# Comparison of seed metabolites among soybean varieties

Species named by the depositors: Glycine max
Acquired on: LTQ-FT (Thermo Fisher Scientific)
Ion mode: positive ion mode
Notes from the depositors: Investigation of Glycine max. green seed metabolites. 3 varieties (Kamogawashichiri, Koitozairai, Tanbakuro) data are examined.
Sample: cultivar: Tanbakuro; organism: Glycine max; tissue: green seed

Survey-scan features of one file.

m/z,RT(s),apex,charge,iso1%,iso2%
1140.705,2536,1.5e3,-,-,-
1147.759,2536,1.2e3,-,-,-
1103.621,2536,8.5e2,-,-,-
260.165,2538,1.4e3,-,-,-
727.455,2538,1.3e3,-,-,-
1140.563,2538,1.3e3,-,-,-
260.168,2538,1.2e3,-,-,-
1124.742,2541,1.1e3,-,-,-
540.590,2541,8.3e2,-,-,-
260.176,2541,7.0e2,-,-,-
832.571,2543,1.1e3,-,-,-
780.454,2543,1.1e3,-,-,-
117.589,2543,8.2e2,-,-,-
780.593,2546,1.7e3,-,-,-
711.479,2546,1.2e3,-,-,-
752.488,2546,1.1e3,-,-,-
607.265,2546,1.1e3,-,-,-
687.523,2546,8.6e2,-,-,-
376.019,2548,2.2e3,-,-,-
189.015,2548,1.1e3,-,-,-
378.007,2548,7.9e2,-,-,-
376.010,2548,7.5e2,-,-,-
811.919,2551,2.2e3,-,-,-
810.460,2551,1.2e3,-,-,-
611.288,2551,1.1e3,-,-,-
568.427,2553,1.6e3,-,-,-
382.029,2553,1.5e3,-,-,-
745.524,2553,1.5e3,-,-,-
1123.553,2553,1.3e3,-,-,-
737.552,2553,1.2e3,-,-,-
1104.708,2556,2.0e3,-,-,-
1139.700,2556,1.8e3,-,-,-
1133.661,2556,1.2e3,-,-,-
835.524,2556,9.6e2,-,-,-
702.474,2556,8.2e2,-,-,-
1139.569,2558,1.9e3,-,-,-
1123.734,2558,1.5e3,1,79,-
685.417,2558,1.3e3,-,-,-
188.017,2558,1.1e3,-,-,-
1119.832,2558,9.8e2,-,-,-
